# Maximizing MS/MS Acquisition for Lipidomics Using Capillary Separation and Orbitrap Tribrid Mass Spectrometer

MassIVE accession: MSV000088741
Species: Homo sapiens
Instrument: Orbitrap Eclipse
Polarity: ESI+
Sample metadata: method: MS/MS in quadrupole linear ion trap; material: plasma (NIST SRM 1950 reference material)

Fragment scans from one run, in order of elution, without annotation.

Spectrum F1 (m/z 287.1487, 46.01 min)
56.9710	29.0%
62.8990	34.3%
68.9831	72.9%
81.0510	21.9%
83.0310	27.3%
95.0930	41.9%
98.9790	100.0%
111.1330	96.0%
121.0531	21.4%
124.9600	28.5%
133.0381	23.3%
135.1020	28.4%
147.0810	31.1%
175.0600	30.5%
203.0511	24.3%
213.1360	22.7%
268.9120	29.3%
269.2460	22.3%

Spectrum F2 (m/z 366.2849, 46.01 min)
56.9080	100.0%
58.9980	53.7%
73.9400	23.4%
81.0621	40.8%
83.0101	17.1%
94.8800	17.3%
97.1160	27.7%
100.1070	16.8%
101.1050	76.7%
102.0751	40.8%
149.1011	22.0%
151.0550	17.3%
157.1261	23.1%
183.9931	15.5%
263.8591	22.4%
306.2490	23.3%
324.2440	17.3%
348.3470	16.3%

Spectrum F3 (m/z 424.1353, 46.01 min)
56.9000	10.9%
74.0581	6.1%
81.0341	5.8%
89.0041	8.8%
95.0070	8.5%
99.0820	100.0%
133.1340	12.9%
135.0331	6.5%
177.2051	5.5%
239.1360	14.8%
354.0620	11.3%
354.9241	5.6%
355.7530	15.1%
356.7251	5.7%
367.7551	8.2%
381.6500	24.3%
382.0920	7.0%
407.2460	5.7%

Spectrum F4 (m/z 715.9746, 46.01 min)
356.7960	29.1%
386.7420	85.1%
400.7801	35.4%
428.8430	69.8%
443.8210	34.8%
468.9680	23.3%
470.8920	60.2%
495.7231	30.7%
512.8500	100.0%
516.8580	31.7%
517.6541	25.0%
521.9091	24.3%
523.5830	38.8%
524.0610	27.7%
552.9510	44.0%
565.7850	29.6%
580.9771	51.1%
608.0160	57.7%

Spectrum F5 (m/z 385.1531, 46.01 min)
72.9451	18.8%
73.9920	13.5%
91.1050	15.0%
148.8880	15.3%
167.0510	16.3%
221.1680	27.2%
222.9790	26.4%
225.0621	59.2%
225.9810	14.2%
226.9850	100.0%
228.9770	13.3%
238.9481	19.9%
240.0520	14.0%
240.8660	20.0%
241.1790	19.3%
299.0340	39.7%
301.0120	29.3%
358.7690	63.0%

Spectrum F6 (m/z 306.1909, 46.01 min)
54.9841	4.5%
73.0560	13.9%
80.9041	3.6%
99.0001	100.0%
107.1101	3.5%
110.0670	3.6%
112.9530	5.7%
118.8660	4.0%
123.0590	6.5%
145.0410	4.3%
164.0261	5.5%
189.2260	4.6%
220.0360	3.6%
246.0981	3.9%
262.0570	4.2%
264.1510	9.6%
270.1120	3.8%
289.0710	3.9%

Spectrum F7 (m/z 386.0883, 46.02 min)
72.9101	7.2%
74.0460	14.9%
91.0480	9.0%
149.0390	8.5%
149.9340	9.1%
166.9530	10.8%
221.1110	20.0%
222.0950	20.5%
224.9980	39.3%
226.0040	50.2%
239.1400	7.8%
240.1270	20.3%
244.9960	7.3%
262.9240	9.4%
296.1840	8.1%
299.0000	6.9%
300.0001	12.1%
357.7701	100.0%

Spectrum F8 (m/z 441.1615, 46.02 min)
56.9590	14.6%
58.9050	19.3%
60.0510	33.2%
70.9221	7.2%
74.0730	15.8%
88.0090	100.0%
99.1270	29.3%
99.9320	27.3%
102.1370	28.2%
116.9910	9.2%
121.0640	6.8%
352.9211	15.9%
357.9230	30.0%
360.3941	6.3%
371.8911	47.0%
372.2961	7.2%
382.1821	9.2%
399.9890	18.5%

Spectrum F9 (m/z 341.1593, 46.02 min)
54.9621	19.3%
56.9581	53.7%
69.0711	15.3%
70.9970	24.3%
73.0191	100.0%
74.0020	63.7%
86.0970	11.7%
88.0700	12.6%
91.0301	79.3%
92.0650	32.4%
99.0350	53.8%
99.9681	16.3%
102.1100	18.6%
148.9470	14.7%
240.0220	16.1%
279.3160	15.0%
325.7560	29.3%
326.0770	14.5%

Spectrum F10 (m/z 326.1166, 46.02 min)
56.9710	26.7%
58.9800	63.1%
61.9880	6.7%
70.9680	10.0%
85.0000	14.3%
94.9990	5.8%
117.0880	10.3%
121.0300	11.0%
164.9430	5.2%
175.2081	6.1%
183.0840	20.9%
222.9880	5.7%
227.0911	9.5%
241.7301	7.8%
242.1250	100.0%
249.1951	5.5%
283.9741	15.7%
309.3600	6.4%

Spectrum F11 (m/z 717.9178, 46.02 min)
88.1060	31.9%
184.0610	100.0%
427.9220	25.3%
429.7581	38.3%
468.7740	40.6%
471.0261	22.1%
486.7780	23.4%
496.7210	22.4%
510.6970	23.0%
511.0400	48.4%
513.8030	43.6%
524.7241	22.0%
552.8110	35.1%
553.9480	25.4%
566.8510	35.1%
581.8840	27.6%
608.7571	26.4%
658.9290	44.6%

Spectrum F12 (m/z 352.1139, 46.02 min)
54.9040	4.4%
57.0320	3.2%
58.9151	8.0%
68.9881	3.6%
74.1090	6.4%
81.0530	3.5%
86.9430	4.8%
88.0280	4.5%
99.0691	100.0%
101.9960	6.3%
115.0210	3.5%
152.9421	3.9%
207.9570	3.3%
282.1100	4.1%
322.0441	3.7%
334.1171	4.2%
334.9821	3.0%
335.3320	6.2%

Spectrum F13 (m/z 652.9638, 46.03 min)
357.8880	7.8%
386.0610	18.1%
399.6640	6.8%
401.0331	6.7%
427.8391	44.8%
441.9930	9.2%
442.7401	10.1%
443.8021	6.9%
468.7170	12.1%
469.8330	40.0%
484.7830	14.1%
485.1710	12.2%
511.0010	10.0%
511.8741	48.5%
526.9150	46.0%
553.6901	11.0%
554.0161	100.0%
585.8750	21.9%

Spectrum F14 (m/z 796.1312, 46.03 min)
102.8980	10.1%
132.8361	18.5%
184.0020	100.0%
303.2030	10.9%
395.9661	10.8%
398.6710	14.5%
399.8111	13.6%
426.7021	14.8%
468.7740	11.7%
483.6651	10.8%
511.1340	26.9%
525.7560	13.4%
537.6191	9.8%
552.9660	37.9%
553.3051	30.8%
585.0171	56.0%
585.9830	13.1%
606.3260	10.9%

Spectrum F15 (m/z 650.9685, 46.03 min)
372.8711	18.4%
381.7531	45.7%
398.7350	14.6%
399.4440	15.9%
399.8311	16.8%
423.7610	27.1%
427.8231	16.0%
439.4601	13.7%
442.0691	17.5%
465.8440	81.8%
480.8050	35.2%
507.7560	25.3%
508.1100	57.0%
511.6760	13.2%
522.8270	58.3%
549.8610	100.0%
567.1940	15.2%
581.9041	27.0%

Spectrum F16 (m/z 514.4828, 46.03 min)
88.0611	100.0%
89.0100	13.8%
102.0381	4.2%
121.0880	1.7%
220.9261	2.6%
299.2100	1.7%
334.7310	1.8%
356.8970	2.1%
357.7740	8.3%
371.3410	3.2%
371.7410	5.6%
385.8480	6.9%
400.1001	1.7%
403.2531	3.4%
413.2050	2.1%
427.8610	1.7%
472.8720	2.1%
497.1080	2.3%

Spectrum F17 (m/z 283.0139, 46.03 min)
54.9091	11.2%
56.9850	2.1%
69.0650	1.1%
88.0461	39.5%
142.0690	100.0%
210.9871	1.6%

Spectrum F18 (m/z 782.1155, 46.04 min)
86.0800	4.4%
88.1040	19.7%
184.0311	100.0%
185.0720	10.4%
314.1650	1.7%
384.6890	2.7%
385.8371	2.6%
427.1441	1.9%
511.7931	3.2%
553.1700	2.4%
553.9380	9.4%
554.3260	2.2%
558.9370	1.9%
585.9830	11.7%
600.4141	2.6%
600.9191	2.5%
615.3410	1.7%
724.4070	2.0%

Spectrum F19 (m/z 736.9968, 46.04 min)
74.1001	21.3%
88.0810	56.7%
356.8530	20.8%
384.7870	35.0%
427.0370	26.6%
443.4781	15.8%
511.0020	25.9%
525.7670	33.5%
526.1760	15.0%
538.0360	16.7%
545.5341	15.3%
552.8890	100.0%
557.8170	15.2%
581.8730	18.5%
584.9810	26.9%
619.6671	18.7%
620.0610	14.8%
658.9350	76.0%

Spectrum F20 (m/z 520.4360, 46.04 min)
85.0960	3.6%
88.1050	19.0%
102.0711	100.0%
104.1120	18.1%
111.0281	2.8%
148.8940	3.9%
160.1321	4.0%
161.0261	3.3%
184.1000	37.3%
264.2031	5.6%
266.0860	2.6%
282.1430	4.9%
299.1930	4.8%
299.9140	3.8%
300.2260	7.2%
383.2370	4.0%
443.3340	4.2%
502.1811	9.1%

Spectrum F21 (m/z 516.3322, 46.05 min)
56.9381	1.5%
66.9920	1.4%
89.1150	6.3%
100.0670	1.5%
102.0900	100.0%
119.0400	17.1%
122.9410	1.4%
127.1380	3.2%
135.1640	1.9%
155.0340	1.7%
281.0280	2.0%
327.3221	11.6%
341.2170	1.8%
355.2680	9.6%
415.3020	4.6%
417.0410	1.8%
429.3511	1.4%
470.2561	2.1%

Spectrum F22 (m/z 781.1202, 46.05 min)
86.0791	12.7%
184.0030	33.5%
202.0340	11.1%
361.7981	12.3%
368.2401	11.2%
399.7100	14.6%
467.8640	32.4%
482.8000	21.4%
510.0410	23.1%
524.7971	21.1%
552.0290	100.0%
583.6120	23.8%
584.0430	13.5%
586.2820	23.6%
587.9940	11.6%
598.5511	52.2%
722.5511	22.4%
745.0730	13.0%

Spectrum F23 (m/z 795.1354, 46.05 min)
102.1151	100.0%
184.1030	29.3%
356.7710	3.8%
397.2070	3.9%
424.8181	3.9%
486.0070	6.3%
512.8740	3.9%
524.9490	10.4%
549.4560	6.5%
551.8110	7.2%
552.1970	3.9%
552.7081	3.7%
587.8860	3.5%
609.5110	4.5%
636.5280	3.5%
643.4710	4.6%
659.9651	3.7%
741.8921	6.5%

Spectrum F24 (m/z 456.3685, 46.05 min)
73.9771	17.1%
85.0070	6.5%
88.0790	10.5%
102.1111	100.0%
167.1830	2.6%
231.1390	7.0%
232.2720	2.9%
249.0820	2.6%
266.9141	3.2%
267.2830	2.8%
271.1290	4.3%
277.0351	6.0%
306.2740	7.8%
317.9420	4.3%
356.3570	4.6%
356.8330	10.9%
358.7490	3.2%
386.7730	3.0%

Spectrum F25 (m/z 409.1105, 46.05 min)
56.9250	17.1%
97.1260	19.6%
101.0400	28.2%
110.9010	12.2%
187.2150	17.1%
196.9660	12.8%
203.0641	11.7%
210.7751	9.7%
228.7980	64.3%
229.1160	59.7%
263.0670	10.4%
270.9350	100.0%
295.3071	18.4%
353.0881	13.5%
354.8251	9.3%
380.8040	20.1%
382.8750	15.5%
391.2280	14.8%

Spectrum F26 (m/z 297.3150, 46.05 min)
57.0061	30.6%
69.0141	16.2%
72.9990	21.0%
75.0050	8.6%
81.0410	33.1%
83.0380	15.6%
85.0910	18.1%
91.1140	26.1%
93.0891	8.9%
95.0691	10.9%
111.1320	10.2%
121.0270	13.1%
135.0981	9.8%
225.0950	37.1%
226.1720	9.3%
227.0460	100.0%
282.8590	9.4%
283.1870	9.8%

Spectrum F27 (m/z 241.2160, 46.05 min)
54.9170	52.3%
56.9351	100.0%
68.9900	70.2%
71.0930	39.2%
81.0370	31.6%
82.9650	61.7%
97.0460	51.5%
105.0271	53.9%
109.1490	54.2%
113.0281	25.0%
121.0270	25.3%
125.0900	30.9%
135.1360	29.0%
139.1351	25.2%
166.9630	23.9%
171.0520	22.9%
185.2151	33.3%
223.0331	25.9%

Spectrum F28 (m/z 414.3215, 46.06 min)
58.9141	2.6%
60.0230	4.5%
80.9481	2.9%
85.0810	7.3%
97.1191	4.1%
101.0240	3.5%
102.1340	100.0%
131.0990	4.7%
149.9321	3.0%
155.1281	3.9%
162.9370	3.5%
285.2931	2.6%
308.0300	13.5%
308.3330	28.8%
337.2421	2.8%
356.7160	3.4%
357.1940	3.2%
378.1680	2.8%

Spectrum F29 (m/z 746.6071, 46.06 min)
71.0690	2.3%
73.9900	2.2%
86.0301	4.1%
88.0780	3.3%
89.0591	2.8%
159.0850	2.0%
184.0470	100.0%
185.0040	5.7%
286.2940	19.8%
286.7321	3.2%
401.3881	2.7%
413.0231	2.3%
429.7910	2.3%
504.5311	2.0%
541.7850	2.5%
605.5990	2.6%
622.4960	2.4%
675.2161	2.4%

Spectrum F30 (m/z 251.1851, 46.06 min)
56.9640	49.8%
59.0180	100.0%
60.0100	28.5%
87.0280	9.6%
98.9340	12.0%
101.0291	44.8%
102.1220	10.9%
149.9440	22.4%
163.1310	10.4%
166.0330	10.1%
176.0550	9.9%
196.0350	54.8%
206.0671	9.1%
207.0671	14.1%
209.1980	21.5%
224.0091	39.4%
234.1371	39.9%
235.0940	88.0%

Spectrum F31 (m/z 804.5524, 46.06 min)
86.0800	12.6%
95.0300	6.0%
147.0240	25.4%
161.1081	4.1%
184.0280	27.9%
313.0830	3.8%
441.2301	7.3%
461.4890	3.6%
489.1390	5.2%
551.3710	6.0%
576.0370	4.8%
599.5960	9.1%
621.1570	5.4%
621.5400	100.0%
622.4810	4.5%
745.3920	21.8%
745.7140	20.3%
786.3641	4.8%

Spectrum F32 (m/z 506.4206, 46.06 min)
73.9971	3.4%
86.1050	5.0%
88.0330	100.0%
102.0880	11.9%
121.0580	2.6%
122.9120	2.4%
184.0801	4.3%
218.8820	1.7%
240.8241	2.1%
242.2181	2.3%
256.7770	2.6%
333.1320	3.3%
341.0330	1.7%
384.8331	3.3%
435.0260	2.2%
447.2471	1.7%
460.3820	1.7%
488.3730	9.9%

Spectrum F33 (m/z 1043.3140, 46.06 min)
356.7820	46.5%
384.9781	19.2%
396.7731	13.6%
399.6620	16.5%
400.0190	26.4%
400.8080	30.5%
426.6970	31.8%
427.0861	22.1%
442.9080	16.5%
466.8700	14.8%
467.8800	20.0%
468.8111	48.9%
483.9680	19.8%
510.8630	48.1%
525.8950	34.1%
553.0430	100.0%
557.9040	12.6%
585.0960	25.7%

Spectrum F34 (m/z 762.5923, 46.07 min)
86.1090	3.7%
87.0940	2.1%
100.1161	2.0%
125.0270	1.3%
184.0681	100.0%
185.1300	25.7%
186.0610	12.8%
628.5201	1.0%
727.5041	1.5%

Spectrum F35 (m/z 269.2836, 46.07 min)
54.9861	32.2%
57.0090	12.4%
68.9800	3.8%
70.9940	3.1%
79.0360	1.5%
81.0600	5.2%
83.1070	4.4%
84.9730	2.0%
95.0200	2.8%
97.0280	3.4%
98.9641	100.0%
111.0970	2.1%
121.0360	2.6%
149.1280	2.0%
194.9160	1.5%
208.9001	1.6%
213.1651	2.2%
241.0561	2.2%

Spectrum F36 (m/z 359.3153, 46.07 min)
54.9111	7.9%
71.0780	7.4%
72.9740	3.7%
80.9870	4.0%
85.0780	5.7%
91.0120	4.6%
95.0611	6.2%
97.0090	4.3%
99.0120	100.0%
100.0311	41.7%
109.0590	3.6%
123.1421	3.7%
177.1530	5.1%
225.9811	3.5%
268.9900	3.5%
270.0951	16.6%
340.9770	4.1%
341.3520	5.8%

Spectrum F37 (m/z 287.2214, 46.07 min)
54.9980	19.1%
56.9530	18.1%
69.0551	49.1%
71.0300	18.1%
73.0030	23.8%
81.0201	20.2%
99.0571	100.0%
109.0051	22.2%
111.0670	51.8%
133.1040	14.3%
135.0870	25.2%
147.1420	15.4%
163.0591	16.7%
171.0850	20.4%
213.1920	15.0%
224.9210	17.8%
227.0611	22.4%
268.8841	18.2%

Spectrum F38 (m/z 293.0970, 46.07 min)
56.9541	10.8%
59.0310	12.8%
83.0341	6.1%
95.0111	5.2%
101.0590	89.5%
111.1131	4.3%
121.0590	5.4%
123.0331	100.0%
145.0711	5.4%
149.0330	19.1%
181.1091	5.8%
197.1630	7.8%
209.2410	6.7%
219.0991	4.8%
233.2000	4.8%
237.0771	5.7%
251.0590	5.2%
275.2070	6.3%

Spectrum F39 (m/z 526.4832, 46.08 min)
83.0901	79.7%
85.0351	42.9%
89.0990	87.0%
123.1080	58.0%
133.0750	93.5%
284.1490	38.3%
327.2420	80.9%
372.9001	36.5%
375.7910	100.0%
376.3160	39.8%
385.1000	44.5%
400.2990	48.7%
400.6960	96.4%
401.0451	65.8%
442.8771	41.6%
453.2480	35.6%
455.4590	36.1%
456.4991	63.9%

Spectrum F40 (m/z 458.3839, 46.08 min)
71.0431	10.0%
88.0890	91.3%
102.0090	35.8%
109.0331	33.8%
127.0700	100.0%
139.0841	13.0%
164.9510	16.8%
181.0920	52.9%
194.1690	10.5%
199.2231	13.1%
203.1320	52.8%
285.1650	10.5%
300.9481	9.3%
308.0780	51.8%
323.0401	10.0%
358.6730	11.5%
397.8311	9.2%
426.2270	8.3%

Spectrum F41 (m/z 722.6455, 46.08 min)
88.0391	59.7%
103.1380	15.1%
124.9760	23.8%
146.9860	32.0%
163.1350	21.6%
184.0940	47.8%
343.8291	14.5%
361.1430	24.9%
471.6980	21.1%
534.6260	15.7%
576.7150	16.5%
577.2180	18.4%
597.6230	18.2%
598.4651	100.0%
599.3310	20.2%
663.3671	15.8%
669.5610	30.4%
687.7500	21.6%

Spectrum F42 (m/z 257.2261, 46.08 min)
54.9890	24.2%
56.9361	100.0%
68.9970	25.3%
71.0320	40.4%
80.9551	25.2%
85.0490	19.8%
95.0330	35.5%
96.9530	19.0%
102.9910	21.7%
112.9850	22.9%
119.0150	22.6%
135.0080	19.4%
142.0160	31.7%
155.0280	19.7%
173.0930	37.7%
183.0070	30.9%
187.0831	18.9%
201.1981	36.3%

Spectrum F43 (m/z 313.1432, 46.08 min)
55.8940	17.6%
56.9400	27.7%
81.0230	37.5%
82.0380	20.5%
91.0441	64.4%
92.0281	35.3%
93.0900	12.8%
97.0030	20.8%
99.0641	14.3%
121.1600	47.6%
139.0980	83.0%
148.9840	46.4%
149.9650	18.4%
185.0361	22.2%
203.1150	100.0%
225.1040	25.4%
226.0970	68.5%
227.0730	12.5%

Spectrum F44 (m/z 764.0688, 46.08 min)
95.0510	11.1%
102.1390	100.0%
276.9151	5.4%
382.7750	4.2%
383.1160	7.6%
385.1091	5.0%
387.0941	4.4%
427.7340	4.5%
469.3330	4.3%
514.7241	7.0%
525.6830	9.9%
539.3200	4.9%
540.7950	8.6%
555.3820	5.6%
601.3950	6.9%
621.2850	7.6%
640.0801	7.7%
711.0360	4.4%

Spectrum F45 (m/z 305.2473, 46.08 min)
54.9971	14.5%
69.0660	100.0%
73.0440	10.7%
81.0520	16.2%
83.0221	12.6%
88.0730	14.9%
98.9980	56.4%
99.9811	9.0%
113.0970	47.7%
117.0771	8.5%
143.1380	10.1%
199.0260	29.9%
212.2081	8.3%
215.1620	39.7%
224.8781	11.9%
262.1180	9.7%
286.1681	13.2%
287.0590	8.6%

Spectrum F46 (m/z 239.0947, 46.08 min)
44.9160	31.2%
56.9690	34.3%
72.9490	38.1%
89.0960	30.6%
91.9800	23.8%
97.0140	40.6%
99.9311	20.6%
105.9841	25.5%
110.9180	27.5%
123.1020	44.5%
124.1460	39.6%
129.9690	21.3%
138.9300	32.5%
140.9320	23.9%
158.1081	60.2%
184.0381	35.5%
222.0651	100.0%
222.8661	36.6%

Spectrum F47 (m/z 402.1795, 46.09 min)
73.0340	5.7%
99.1040	100.0%
100.0290	34.1%
148.9710	6.1%
150.0240	6.1%
167.9951	5.7%
171.1920	13.1%
185.1000	6.2%
221.0540	12.7%
222.0450	27.0%
225.0440	26.6%
225.9990	42.9%
239.0540	20.7%
240.0710	22.4%
295.0430	10.8%
296.1271	24.4%
299.9120	17.8%
314.0930	15.4%

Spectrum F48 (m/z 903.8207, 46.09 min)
81.0280	7.6%
83.0700	3.6%
95.0940	7.9%
109.0620	7.0%
123.1610	3.4%
135.1120	9.7%
265.1900	18.2%
266.3151	3.5%
601.4481	5.5%
602.4631	14.9%
602.9520	4.6%
603.4830	55.1%
604.1620	7.4%
604.5790	100.0%
605.0180	3.2%
605.6291	8.8%
606.4810	16.0%
606.8771	7.7%

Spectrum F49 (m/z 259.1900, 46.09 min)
56.9570	48.0%
81.0661	27.0%
99.0480	50.6%
101.0900	59.2%
105.0041	30.6%
107.0830	25.0%
111.1180	60.0%
119.0450	34.5%
120.9400	28.8%
123.0430	100.0%
129.0531	60.6%
133.0360	31.9%
147.0970	52.7%
175.1431	32.6%
184.9790	30.9%
203.0511	29.9%
216.8810	37.5%
217.2660	23.9%

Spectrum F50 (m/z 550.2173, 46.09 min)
220.9910	3.9%
222.0690	4.3%
223.0880	4.1%
224.9890	2.4%
226.1300	2.5%
226.9960	3.0%
239.0741	7.1%
240.1260	3.3%
240.9751	6.9%
241.9521	2.4%
355.8181	4.2%
356.6790	30.8%
372.1430	3.2%
384.7190	100.0%
426.8260	58.7%
468.9180	33.9%
510.9150	12.9%
511.4300	2.5%

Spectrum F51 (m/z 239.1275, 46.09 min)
44.9381	23.8%
56.9810	22.2%
58.9330	9.3%
71.0250	8.7%
73.0180	24.0%
83.0971	9.2%
89.0330	33.8%
91.0510	52.1%
95.1030	12.0%
97.0311	10.7%
104.9970	25.5%
109.0640	12.8%
137.1130	9.3%
154.9590	7.9%
183.1260	8.4%
197.0511	8.7%
221.0750	54.0%
239.1250	100.0%

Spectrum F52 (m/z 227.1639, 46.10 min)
54.9271	100.0%
56.9600	4.4%
69.0121	4.8%
71.0670	2.8%
72.9320	18.6%
81.0080	2.2%
83.0291	51.1%
91.0491	2.3%
93.0640	2.5%
95.0161	3.9%
100.1110	7.8%
107.0320	5.0%
121.0601	6.5%
123.0440	2.3%
135.0150	2.2%
157.1611	2.1%
171.1490	3.1%
209.1381	4.4%

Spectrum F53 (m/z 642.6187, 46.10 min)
81.0011	20.8%
85.0831	29.7%
147.0970	16.8%
161.1190	23.4%
201.0841	18.6%
202.0660	15.6%
233.1770	25.8%
258.0130	16.0%
313.3661	15.9%
341.3321	56.9%
368.1640	19.9%
369.2250	100.0%
370.2201	17.7%
460.2620	17.0%
473.4821	17.6%
510.8191	17.9%
536.8910	21.6%
607.5090	28.7%

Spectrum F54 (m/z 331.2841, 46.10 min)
54.9620	6.9%
56.9900	15.1%
69.0770	9.1%
70.9650	12.2%
81.0340	7.9%
91.0911	8.3%
95.1300	7.0%
98.9980	100.0%
102.1310	6.4%
111.0820	5.5%
116.9490	9.3%
123.0551	5.9%
149.1821	5.8%
228.7610	13.6%
229.1290	11.8%
270.9840	21.5%
271.3251	6.3%
313.1110	5.6%

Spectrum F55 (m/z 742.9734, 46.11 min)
184.0291	27.1%
398.8320	16.4%
411.9180	39.9%
425.7550	23.8%
426.7291	13.5%
452.8560	14.8%
453.8760	40.7%
467.8130	19.2%
468.6590	17.6%
469.0121	18.0%
482.8611	23.4%
483.8771	12.1%
495.7740	54.8%
510.9120	52.1%
524.9171	25.4%
537.9370	100.0%
619.5490	23.0%
620.0270	70.8%

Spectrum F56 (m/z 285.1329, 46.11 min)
54.9550	22.7%
57.0720	37.4%
71.0390	18.6%
81.0400	13.2%
88.0421	60.4%
89.0460	32.5%
90.1170	16.8%
95.0731	21.4%
99.0201	90.8%
141.0261	10.3%
142.0410	89.6%
142.9980	71.9%
144.0260	100.0%
161.0640	14.3%
243.1600	11.9%
268.8790	23.8%
269.2251	14.4%
270.9541	11.0%

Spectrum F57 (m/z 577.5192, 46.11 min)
67.0390	22.0%
69.0590	41.4%
71.0460	38.1%
81.1020	63.7%
83.0411	54.2%
85.0900	49.0%
93.1050	11.8%
95.0151	100.0%
109.1200	42.4%
121.0851	28.8%
123.0700	27.3%
125.0830	21.1%
135.0530	31.9%
149.1810	24.1%
150.9960	13.9%
239.2440	33.4%
247.3101	12.5%
265.1390	33.6%

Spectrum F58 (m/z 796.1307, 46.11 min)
103.0450	57.3%
184.0591	65.5%
211.2180	37.2%
216.1270	47.6%
384.1561	39.4%
402.9351	100.0%
413.6770	56.2%
444.5390	31.4%
464.7751	36.5%
505.2841	46.0%
526.9900	75.5%
527.9290	60.3%
554.8860	88.2%
555.1960	39.7%
628.3730	53.0%
646.0420	60.8%
654.7440	33.1%
664.1640	30.5%

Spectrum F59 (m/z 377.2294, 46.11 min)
59.9280	4.2%
71.0280	2.9%
88.0360	6.7%
100.1310	3.7%
102.1070	100.0%
129.0191	8.3%
169.0670	2.7%
232.2060	2.5%
244.1861	3.4%
255.0860	6.0%
258.0800	2.6%
269.1090	3.1%
291.9200	3.2%
318.2190	3.6%
335.2010	3.5%
335.8690	6.3%
336.2401	55.0%
336.6960	4.7%

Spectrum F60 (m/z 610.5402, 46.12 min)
84.9780	10.0%
91.0570	12.9%
257.2270	7.7%
284.8951	11.5%
285.2591	17.6%
298.3331	11.2%
298.9570	31.1%
299.2920	8.0%
303.0821	14.0%
313.2980	12.6%
355.0120	100.0%
372.9390	15.6%
418.9971	13.8%
427.9680	7.2%
436.1900	5.9%
441.7650	6.2%
468.7210	6.0%
575.7861	13.0%

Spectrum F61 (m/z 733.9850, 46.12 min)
73.9370	28.0%
102.0871	100.0%
183.9601	28.0%
257.0470	15.3%
424.0131	16.4%
427.0110	19.4%
427.5250	16.8%
470.1720	19.1%
483.8871	28.4%
496.8851	12.9%
512.0811	14.4%
522.6921	16.3%
526.9230	15.8%
549.9280	13.1%
550.8580	14.0%
567.9100	14.7%
616.8320	16.7%
655.8840	32.1%

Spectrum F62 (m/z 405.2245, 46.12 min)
57.0660	67.3%
71.0010	97.7%
148.9711	100.0%
222.0101	66.9%
223.1800	39.7%
225.1921	41.0%
226.1540	56.9%
227.1341	41.2%
228.0710	82.7%
240.0120	78.5%
240.8641	64.3%
241.9630	92.3%
296.0400	54.0%
297.1651	34.9%
297.9620	73.5%
302.0621	81.0%
316.1890	62.9%
363.1041	38.3%

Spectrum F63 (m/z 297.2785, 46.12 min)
54.9071	28.0%
57.0310	36.0%
69.0390	26.4%
71.0641	10.1%
72.9471	26.8%
74.9660	10.0%
81.1090	18.3%
82.9490	9.9%
91.0010	23.0%
93.0021	8.4%
97.0561	12.1%
111.0980	9.2%
225.0980	44.9%
226.1490	15.6%
227.0271	100.0%
228.9040	10.3%
281.0160	11.6%
282.9570	16.7%

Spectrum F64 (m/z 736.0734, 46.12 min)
74.0680	31.2%
88.0490	22.5%
102.1301	100.0%
397.8990	9.0%
425.8641	8.5%
426.7421	10.0%
439.9540	11.0%
467.8600	28.4%
468.6591	8.7%
509.7940	23.1%
513.8060	9.3%
515.0081	9.5%
542.6440	10.9%
551.8051	22.8%
552.1540	12.0%
583.8320	8.4%
620.7961	18.0%
657.9070	47.2%

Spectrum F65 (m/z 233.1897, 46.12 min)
57.0510	100.0%
58.9860	34.5%
69.0020	23.2%
92.9860	33.6%
95.1140	25.4%
105.0920	28.4%
107.0730	27.1%
121.0810	28.6%
135.0860	26.2%
149.0940	20.1%
158.8951	21.2%
163.0680	38.1%
173.0301	21.2%
177.0750	62.5%
177.9200	16.5%
187.0570	29.7%
190.9590	26.8%
215.1020	17.5%

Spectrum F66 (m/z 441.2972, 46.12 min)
56.9450	3.3%
58.9610	2.7%
69.0200	2.2%
71.0701	2.1%
83.0090	3.0%
88.1141	5.5%
97.0411	2.1%
99.1330	100.0%
102.0080	9.9%
111.0170	3.4%
135.0930	2.8%
158.8840	9.5%
181.0701	7.3%
202.8380	4.5%
295.1741	2.3%
341.3210	2.4%
352.0421	33.1%
381.3040	9.8%

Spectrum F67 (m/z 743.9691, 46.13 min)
183.9371	10.4%
356.7900	8.6%
384.7401	22.2%
412.7610	40.1%
427.6520	16.8%
428.1160	14.9%
454.8690	33.2%
469.9020	39.6%
496.8460	47.4%
510.9410	8.9%
511.8320	46.2%
512.1850	9.2%
525.7290	20.9%
538.6041	9.9%
538.9820	85.1%
578.7810	19.6%
620.8491	100.0%
701.8300	9.6%

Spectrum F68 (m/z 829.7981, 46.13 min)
71.0750	1.7%
82.8941	2.7%
95.1320	3.9%
107.1070	2.6%
135.1380	2.5%
184.0240	16.5%
225.1670	3.6%
254.1750	2.6%
272.2780	2.3%
299.2240	1.7%
415.3220	2.4%
523.5430	41.0%
550.3810	1.7%
569.4570	2.2%
570.4841	100.0%
571.0981	2.9%
573.1790	2.2%
646.4741	6.6%

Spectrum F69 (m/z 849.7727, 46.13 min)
71.0920	6.3%
83.0480	7.1%
95.0470	9.7%
184.1291	15.4%
313.1841	7.2%
549.4630	21.9%
549.8340	10.1%
550.4920	51.0%
551.5820	23.6%
552.3571	20.9%
575.5790	28.8%
576.5200	100.0%
577.5760	12.7%
578.5270	23.9%
578.8690	27.2%
603.6141	6.0%
604.5360	11.7%
831.8010	10.1%

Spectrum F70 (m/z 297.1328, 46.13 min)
54.9230	32.7%
56.9921	22.9%
69.0201	10.7%
71.0400	7.7%
73.0781	23.2%
80.9741	20.9%
83.0311	11.3%
85.0241	11.2%
90.9960	25.8%
97.0880	10.1%
123.0850	8.2%
139.0310	9.0%
224.8790	29.9%
226.0160	19.3%
226.9711	100.0%
229.0690	12.2%
281.0920	10.2%
283.0060	19.9%

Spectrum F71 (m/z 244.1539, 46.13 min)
54.9311	92.2%
57.0040	3.2%
69.0521	3.7%
72.9550	18.0%
83.0660	100.0%
112.0450	3.3%
132.0130	3.7%
140.8560	3.4%
155.0801	3.2%
156.0461	3.1%
159.9921	8.9%
163.1720	3.4%
179.9880	3.6%
183.9740	3.3%
188.0690	4.3%
197.9601	3.6%
215.9700	6.8%
226.1040	5.2%

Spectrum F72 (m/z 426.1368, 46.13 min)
56.9790	4.8%
74.0760	5.3%
88.0700	5.1%
89.1061	3.5%
101.0041	8.1%
123.0150	3.7%
229.0870	65.3%
271.0370	63.6%
288.8651	4.7%
289.2531	2.8%
348.9070	8.4%
349.2530	6.8%
354.7570	4.3%
355.7560	100.0%
357.8420	3.8%
383.9320	16.8%
384.3630	3.8%
397.6620	2.6%

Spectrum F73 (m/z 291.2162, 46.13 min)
57.0170	40.6%
58.9140	17.4%
68.9121	10.0%
80.9220	11.4%
96.9670	10.8%
99.0620	10.8%
100.8840	10.5%
105.0940	23.6%
108.9981	16.5%
121.0840	100.0%
122.9910	16.8%
133.0691	11.9%
178.9950	11.5%
196.9410	38.9%
197.2430	9.5%
213.0280	13.7%
216.9901	9.6%
273.3071	14.1%

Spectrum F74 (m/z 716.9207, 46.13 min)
384.8450	37.0%
385.9761	40.5%
399.7661	22.7%
426.7260	35.7%
427.6610	42.5%
427.9710	34.1%
441.9340	23.6%
469.6540	45.9%
469.9880	42.1%
484.7661	54.4%
510.9601	27.4%
511.8130	100.0%
515.8331	59.4%
516.7430	30.3%
522.7980	36.7%
579.9590	53.2%
592.8030	23.6%
607.0521	50.5%
